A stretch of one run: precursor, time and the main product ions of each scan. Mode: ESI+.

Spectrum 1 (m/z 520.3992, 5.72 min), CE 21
102.1278 100
132.1594 76
395.3731 75
130.1224 72
134.1600 64

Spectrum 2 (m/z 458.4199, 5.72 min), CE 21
88.1123 100
187.0149 34
450.0887 30
352.7218 27
251.7759 27
216.7609 27
100.9475 27
258.0704 24

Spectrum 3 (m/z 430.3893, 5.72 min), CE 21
158.9640 100
60.0808 85
430.3891 41
173.0727 12
208.9528 11
360.0279 11
320.9180 11
353.2666 10
98.9841 10
57.9361 10
376.1517 9
168.0220 8
113.8419 8
121.0749 8

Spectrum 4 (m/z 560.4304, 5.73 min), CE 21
170.1540 100
158.9643 91
424.8972 33
170.8024 31
111.8945 27
317.7147 27
386.2756 23

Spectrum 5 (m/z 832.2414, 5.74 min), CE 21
832.2396 100
355.0700 60
203.0851 33
299.0620 16
413.2674 16
184.0737 13
221.0847 9
149.0449 8
239.0951 8
415.0370 7
281.0505 7
285.0099 7
748.4886 7
305.7758 5
675.0189 5
521.7997 5

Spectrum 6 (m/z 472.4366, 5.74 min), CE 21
102.1277 100
414.2698 17
80.9479 17
66.8858 14
133.1671 13
51.9402 12
362.1078 12
200.2218 12
73.0934 12

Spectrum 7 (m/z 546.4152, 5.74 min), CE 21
156.1383 100
514.2569 22
232.1711 18
498.4182 16
372.9010 16
80.9475 14

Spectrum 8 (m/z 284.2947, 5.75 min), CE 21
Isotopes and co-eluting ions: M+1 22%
284.2946 100
88.0757 1

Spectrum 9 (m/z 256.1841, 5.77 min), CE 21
256.1841 100
194.0093 6
88.0756 2

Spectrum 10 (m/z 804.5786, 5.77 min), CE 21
413.2661 100
414.2696 94
301.1409 6
415.2717 2

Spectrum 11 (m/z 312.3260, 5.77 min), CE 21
312.3258 100
83.0723 2
79.8813 2
218.9460 2
69.0567 2

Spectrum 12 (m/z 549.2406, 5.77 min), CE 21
413.2675 100
260.2950 18
344.3005 17
81.0601 17
177.1277 17
401.8342 16
529.4631 16

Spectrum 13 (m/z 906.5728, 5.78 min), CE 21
906.5719 100
443.1699 63
609.2327 34
499.2318 16
591.2227 16
555.2966 16
563.2263 10
611.3560 8
219.1743 7
355.0695 7
429.0884 5
221.0841 3
281.0497 3
636.2403 3
665.2969 3
130.1666 3
703.3424 3
413.2642 3
462.3596 3
104.1220 3
316.3897 2
146.0935 2

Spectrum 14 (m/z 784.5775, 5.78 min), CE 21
394.3458 100
394.3010 94
393.2965 83
184.0735 60
413.2662 43
414.2707 30
730.0831 21
96.8561 19
207.9983 18
219.1059 17

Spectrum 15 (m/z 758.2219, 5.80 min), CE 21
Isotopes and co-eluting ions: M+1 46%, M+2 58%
184.0732 100
299.0610 47
300.0621 33
416.0355 31
356.0705 24
355.0697 23
149.0446 23
360.0277 22
504.1079 22
281.0516 21
221.0843 18
415.0362 18
430.0868 18
503.1071 13
359.0298 12
225.0434 11
341.0172 10
639.0324 9
101.9962 8
568.2087 8
222.9123 8
84.0540 7

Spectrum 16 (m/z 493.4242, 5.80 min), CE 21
102.1277 100
103.1310 24
85.1012 4
202.0897 2

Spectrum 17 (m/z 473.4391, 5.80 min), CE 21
413.2666 100
102.1275 82
170.8689 67
357.6822 53
62.0867 53
82.9450 50
230.2807 47
189.1508 45
56.0329 41

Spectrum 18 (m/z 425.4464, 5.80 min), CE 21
158.9642 100
369.2796 40
64.9774 22
62.9615 18
411.1732 18
105.0247 17
172.8637 17
354.7033 16

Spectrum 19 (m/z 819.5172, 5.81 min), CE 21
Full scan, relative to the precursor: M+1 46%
429.2407 100
203.0859 58
184.0738 20
566.3425 10
180.1757 10
250.3148 10
177.8645 9

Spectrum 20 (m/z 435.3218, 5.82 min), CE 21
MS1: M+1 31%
149.0231 100
51.9792 84
392.2877 83
403.1524 77
100.9092 76
52.9257 62

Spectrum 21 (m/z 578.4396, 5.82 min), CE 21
203.0853 100
104.1070 34
184.0741 23
476.7177 22
350.0854 19
532.0189 18
155.8689 17
199.7815 17
107.0324 16
161.0927 16
103.8514 16

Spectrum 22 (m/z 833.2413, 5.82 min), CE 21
833.2404 100
355.0691 40
184.0735 26
299.0612 25
356.0707 23
221.0847 10
281.0514 9
413.2668 9
666.2912 8
509.2253 8
304.8011 8
243.8334 7
392.0556 7
102.9771 7

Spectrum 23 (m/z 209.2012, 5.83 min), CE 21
209.2011 100
149.0233 31
167.0341 5
191.0699 1

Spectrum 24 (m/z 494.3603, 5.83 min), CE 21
102.1276 100
103.1309 39
494.3601 20
322.3465 7
85.1012 4
476.3502 4
104.1345 4
86.1046 2
340.3572 2

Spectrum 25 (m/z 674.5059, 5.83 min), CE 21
674.5039 100
117.0910 35
429.4459 16
123.8761 13
126.8548 13
538.3240 13
117.9048 13
224.0197 12
75.0777 11
257.2934 11
497.2901 10
194.1548 10

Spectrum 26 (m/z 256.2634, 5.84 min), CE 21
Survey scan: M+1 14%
256.2633 100
194.0093 2

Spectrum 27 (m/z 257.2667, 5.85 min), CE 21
257.2669 100
195.0125 1
196.0050 1
85.0107 1
53.9838 1
179.8878 1
128.8961 1
129.9924 1

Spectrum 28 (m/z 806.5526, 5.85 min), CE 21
414.2697 100
415.2724 89
413.2661 45
416.2751 36
806.5543 17
302.1456 5
184.0736 5
195.1595 3
420.4839 2
360.8819 2

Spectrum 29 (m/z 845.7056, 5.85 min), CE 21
184.0736 100
102.1278 51
735.9346 47
679.9892 46
252.2401 40
201.7935 39
521.8740 37
118.9361 37
719.8200 36
697.8956 36

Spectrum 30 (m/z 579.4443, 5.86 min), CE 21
459.7256 100
329.6731 87
314.3123 85
381.6998 83
132.0498 83
445.2618 82

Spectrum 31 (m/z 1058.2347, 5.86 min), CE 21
161.9535 100
251.2401 89
849.1578 85
359.0412 72

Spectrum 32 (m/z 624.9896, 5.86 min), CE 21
88.1121 100
239.0946 93
607.2094 52
221.0845 48
469.0231 42

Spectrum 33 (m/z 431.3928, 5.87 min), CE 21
158.9640 100
60.0808 21
64.9774 13
431.3934 12
98.9840 11
409.4198 9
72.0915 8
61.0060 8

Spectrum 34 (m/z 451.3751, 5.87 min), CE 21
60.0808 100
61.0841 12
392.2865 5
203.0853 5
149.0235 3
150.0268 2

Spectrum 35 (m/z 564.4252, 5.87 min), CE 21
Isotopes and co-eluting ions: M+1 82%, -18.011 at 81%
423.3834 100
182.1305 38
363.7587 34
307.2218 33
122.8328 30
203.9589 28

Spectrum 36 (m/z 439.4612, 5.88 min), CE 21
203.0851 100
197.9403 18
173.9085 18
425.4773 17
119.0642 16

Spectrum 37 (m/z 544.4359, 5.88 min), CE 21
414.2691 100
154.1595 93
158.9636 68
113.8629 55
469.5164 51
95.8783 49
496.5389 49

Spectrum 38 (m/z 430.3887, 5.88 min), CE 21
158.9640 100
60.0808 98
430.3887 36
98.9844 13
208.9535 13
360.0299 12
64.9774 11
375.4505 9
181.8430 9
253.7512 8
98.8971 8
55.0215 8

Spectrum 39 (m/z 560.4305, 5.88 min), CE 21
170.1540 100
158.9641 58
64.9774 43
391.4272 32
180.1784 29
385.0234 28
122.9550 27
178.1194 27
187.1007 27
307.2241 25
418.3744 24

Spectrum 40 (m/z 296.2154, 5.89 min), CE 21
296.2155 100
207.1855 42
125.1073 21
83.0856 1

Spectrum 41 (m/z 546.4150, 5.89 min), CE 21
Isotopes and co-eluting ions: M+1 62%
156.1384 100
101.0138 16
79.9790 15

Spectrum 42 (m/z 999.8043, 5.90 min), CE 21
715.5195 100
982.7737 70
999.8031 64
117.0911 43
175.1331 36
233.1747 13
753.2310 12
667.7554 12
118.8483 11
213.7836 11
362.1836 11
208.1876 10

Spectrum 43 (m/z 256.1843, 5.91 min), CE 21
256.1841 100
194.0094 6
88.0757 2

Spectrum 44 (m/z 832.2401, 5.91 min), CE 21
832.2398 100
355.0700 49
299.0618 21
281.0511 11
184.0734 11
415.0367 9
359.0301 8
413.2666 8
221.0845 8
149.0447 7
239.0940 6
706.6725 5
130.8749 5
188.1638 5
308.1797 5

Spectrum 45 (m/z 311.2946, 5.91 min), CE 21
311.2943 100
208.1887 3
202.0898 3
125.1071 2
207.1862 2
98.1298 2
195.0532 2

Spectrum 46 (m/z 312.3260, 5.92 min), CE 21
312.3260 100
207.1860 1
107.9667 1
177.9317 1
131.0938 1
299.0603 1
236.8291 1

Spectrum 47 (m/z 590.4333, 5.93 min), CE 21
102.1277 100
590.4297 21
134.9343 5
278.1681 5
175.0415 5
216.8432 5
420.7050 5
196.9924 5

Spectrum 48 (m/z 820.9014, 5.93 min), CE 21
413.2667 100
184.0733 77
429.2410 66
430.2448 65
218.1839 28
150.1070 25
90.1037 25
415.4015 25
381.8745 23
327.8328 23
89.0704 23
563.9730 23
116.9424 22
200.0502 22
187.2025 22

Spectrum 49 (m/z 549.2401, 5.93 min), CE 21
413.2638 100
549.2351 47
185.0332 23
70.9576 20
192.0380 20
141.9364 20
342.9707 18

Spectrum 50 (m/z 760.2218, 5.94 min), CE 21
760.2206 100
184.0733 80
203.0852 17
299.0623 15
414.2709 9
301.0590 8
415.2725 7
413.2668 7
359.0292 6
281.0508 6
505.1064 5
355.0708 5
431.0881 5
429.0880 5
356.0701 5
158.9647 4
605.5805 4
341.0176 4
300.0627 4
476.3027 4
318.6687 3
645.7349 3

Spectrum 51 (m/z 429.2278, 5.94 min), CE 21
359.0283 100
393.7445 41

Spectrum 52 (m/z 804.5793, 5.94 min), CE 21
414.2694 100
413.2660 97
301.1409 5
302.1451 2

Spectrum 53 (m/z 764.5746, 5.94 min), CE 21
102.1277 100
764.5806 48
184.0734 32
413.2675 12
492.8775 7
578.3547 6
292.8061 6
145.9344 6
642.9867 6
623.5770 5
169.0517 5

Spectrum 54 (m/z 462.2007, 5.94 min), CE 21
237.0793 100
385.1165 64
462.2006 30
163.0608 24
181.0710 22
390.8006 12
160.8937 11
83.8755 10
88.8858 10
109.9097 10
66.0800 10
223.8525 9
205.1765 9

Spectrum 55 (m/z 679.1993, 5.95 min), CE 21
413.2659 100
184.0732 40
679.1976 21
202.0897 19
264.2691 14
301.1408 12
657.8223 12
292.1021 11
274.0938 11
191.8644 10
409.0504 10
513.3467 10
101.0760 10
339.7101 10
129.9079 9
282.3112 9

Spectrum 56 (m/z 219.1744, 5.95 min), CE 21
219.1744 100
188.8157 2
84.9128 2
133.0462 2
156.0764 2

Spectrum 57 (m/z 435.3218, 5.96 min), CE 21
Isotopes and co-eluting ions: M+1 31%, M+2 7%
435.3246 100
208.8234 34
339.3143 30
352.8531 27
129.0595 26
385.1885 25
56.0211 24

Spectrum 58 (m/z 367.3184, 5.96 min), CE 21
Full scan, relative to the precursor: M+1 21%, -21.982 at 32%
367.3184 100
285.2991 1

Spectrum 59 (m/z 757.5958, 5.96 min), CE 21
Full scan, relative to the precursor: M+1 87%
413.2660 100
299.0619 9
367.3178 7
355.0698 5
415.0362 5
429.0880 4
341.0175 4
359.0291 4
503.1068 4
281.0509 3
149.0450 2
414.2691 2
301.1402 2
184.0735 2

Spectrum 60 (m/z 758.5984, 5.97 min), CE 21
414.2698 100
413.2654 98
299.0615 87
184.0733 84
415.0368 42
359.0287 37
281.0515 35
149.0449 30
503.1066 29
355.0703 28
429.0898 27
341.0178 20
239.0947 19
221.0837 16
225.0431 11
416.0351 11
367.3177 11
356.0701 11
295.1041 10
344.9752 8
300.0622 6
430.0899 6

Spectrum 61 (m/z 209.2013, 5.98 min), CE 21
209.2011 100
149.0233 30
167.0339 5
150.0266 1
191.0703 1

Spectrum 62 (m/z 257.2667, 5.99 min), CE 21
257.2668 100
195.0122 2
240.0001 1
102.9892 1
69.9204 1

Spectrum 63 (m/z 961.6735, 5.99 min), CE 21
413.2661 100
571.3982 18
961.6763 5
271.1801 3
760.1995 3
171.8277 2
203.0704 2

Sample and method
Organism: Homo sapiens; human cytomegalovirus
Instrument: Thermo Orbitrap Exploris 240
Study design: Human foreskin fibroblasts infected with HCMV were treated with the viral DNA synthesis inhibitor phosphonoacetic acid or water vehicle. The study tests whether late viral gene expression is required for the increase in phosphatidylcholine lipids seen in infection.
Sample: treatment: HCMV infection with phosphonoacetic acid; strain: primary human foreskin fibroblasts (HFF); dose: 100 ug/mL; method: positive mode, reversed phase C18; time: 72 hours post infection; material: cultured primary fibroblast cells
Data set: Measuring PC lipids in HCMV infected fibroblasts treated with phosphonoacetic acid (PAA).
Accession: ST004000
